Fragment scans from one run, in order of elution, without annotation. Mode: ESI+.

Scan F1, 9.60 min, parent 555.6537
{81.035, 199 / 89.058, 213 / 92.059, 179 / 95.090, 170 / 102.069, 170 / 133.085, 999 / 142.937, 681 / 144.074, 293 / 177.109, 558 / 187.061, 233 / 188.102, 287 / 221.113, 164 / 232.126, 553 / 254.143, 161 / 265.167, 340 / 299.197, 226 / 305.152, 181 / 375.194, 251 / 493.469, 166 / 553.298, 282}

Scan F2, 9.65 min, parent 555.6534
{89.065, 260 / 119.084, 422 / 133.085, 382 / 142.936, 999 / 144.077, 534 / 155.060, 274 / 166.088, 865 / 172.100, 556 / 177.109, 321 / 187.056, 447 / 188.102, 411 / 221.138, 480 / 254.102, 260 / 276.154, 270 / 294.293, 296 / 304.308, 260 / 339.156, 260 / 419.226, 292 / 463.259, 307 / 528.623, 267 / 553.277, 296}

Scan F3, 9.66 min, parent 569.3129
{89.062, 29 / 133.086, 110 / 144.074, 70 / 164.922, 27 / 166.087, 70 / 172.096, 65 / 177.115, 51 / 188.102, 71 / 195.119, 28 / 200.862, 32 / 254.104, 27 / 284.284, 40 / 284.813, 30 / 315.168, 28 / 337.104, 71 / 342.779, 39 / 469.264, 27 / 513.609, 40 / 560.306, 30 / 566.877, 28 / 567.282, 35 / 569.313, 999}

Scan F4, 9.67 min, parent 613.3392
{89.058, 75 / 95.084, 60 / 103.073, 70 / 111.119, 75 / 115.085, 133 / 131.067, 109 / 133.087, 248 / 144.075, 126 / 162.908, 61 / 177.112, 113 / 186.117, 65 / 221.137, 120 / 227.200, 60 / 234.148, 65 / 318.161, 63 / 351.300, 66 / 548.679, 62 / 557.994, 59 / 582.823, 88 / 611.325, 66 / 611.423, 138 / 613.340, 999}

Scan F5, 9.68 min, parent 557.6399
{89.062, 191 / 102.061, 101 / 114.065, 99 / 133.086, 189 / 144.076, 364 / 145.078, 130 / 166.087, 171 / 175.147, 98 / 177.109, 196 / 187.060, 172 / 232.124, 97 / 284.817, 139 / 293.161, 105 / 467.103, 111 / 551.476, 125 / 557.642, 999}

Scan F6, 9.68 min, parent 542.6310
{80.949, 155 / 89.061, 311 / 114.095, 137 / 117.088, 130 / 133.085, 689 / 144.075, 320 / 166.089, 165 / 169.197, 127 / 177.111, 244 / 253.199, 142 / 254.145, 209 / 268.116, 160 / 471.254, 129 / 481.266, 145 / 525.291, 171 / 542.630, 999}

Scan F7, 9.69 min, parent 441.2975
{93.071, 130 / 131.089, 174 / 133.102, 154 / 134.971, 198 / 147.070, 124 / 166.090, 154 / 171.038, 132 / 172.098, 254 / 200.110, 132 / 202.107, 341 / 213.044, 126 / 213.114, 141 / 315.152, 256 / 360.215, 152 / 363.129, 132 / 408.183, 128 / 438.239, 239 / 438.499, 313 / 439.188, 232 / 439.238, 243 / 439.503, 272 / 441.299, 999}

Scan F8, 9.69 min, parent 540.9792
{81.033, 201 / 89.061, 561 / 111.075, 165 / 112.123, 165 / 131.072, 225 / 133.086, 467 / 166.088, 309 / 177.111, 999 / 221.138, 235 / 249.028, 178 / 282.290, 171 / 377.208, 203 / 397.232, 158 / 399.089, 187 / 419.232, 230 / 522.516, 198 / 529.780, 167 / 538.293, 435 / 538.800, 253 / 539.295, 322 / 539.415, 320 / 539.460, 176}

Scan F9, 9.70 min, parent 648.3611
{102.067, 51 / 127.116, 51 / 133.087, 65 / 144.078, 55 / 164.922, 55 / 166.089, 76 / 177.115, 64 / 184.889, 62 / 188.099, 110 / 210.113, 70 / 213.931, 87 / 264.847, 73 / 347.254, 121 / 508.506, 93 / 546.358, 54 / 604.345, 61 / 645.360, 171 / 645.695, 81 / 646.028, 67 / 646.365, 98 / 646.506, 94 / 648.360, 999}

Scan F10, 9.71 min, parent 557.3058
{87.042, 91 / 89.060, 189 / 133.086, 97 / 144.077, 183 / 166.093, 144 / 177.112, 254 / 188.104, 145 / 210.117, 196 / 221.134, 107 / 225.081, 96 / 254.152, 91 / 297.298, 84 / 391.189, 112 / 400.408, 82 / 498.606, 149 / 498.938, 89 / 557.310, 999}

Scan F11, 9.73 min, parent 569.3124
{89.062, 69 / 133.085, 62 / 144.076, 85 / 164.920, 54 / 166.091, 59 / 177.113, 69 / 186.117, 32 / 188.105, 73 / 197.132, 32 / 219.177, 38 / 221.114, 35 / 221.136, 79 / 242.845, 42 / 311.295, 40 / 331.174, 39 / 481.294, 36 / 551.584, 31 / 566.035, 35 / 567.297, 42 / 567.338, 35 / 569.313, 999}

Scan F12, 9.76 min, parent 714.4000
{117.094, 41 / 133.087, 47 / 144.077, 85 / 146.096, 36 / 158.071, 37 / 177.111, 49 / 255.135, 45 / 285.156, 38 / 304.329, 38 / 410.274, 45 / 491.281, 36 / 507.286, 50 / 580.390, 45 / 660.037, 39 / 679.465, 49 / 711.400, 40 / 711.447, 45 / 711.510, 51 / 711.973, 43 / 712.422, 80 / 712.557, 43 / 714.399, 999}

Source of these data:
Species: Homo sapiens
Acquired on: maXis (Bruker Daltonics maXis series)
Preparation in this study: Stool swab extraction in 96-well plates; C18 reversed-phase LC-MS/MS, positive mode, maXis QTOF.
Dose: dilution factor 2
Material: human stool
Dataset: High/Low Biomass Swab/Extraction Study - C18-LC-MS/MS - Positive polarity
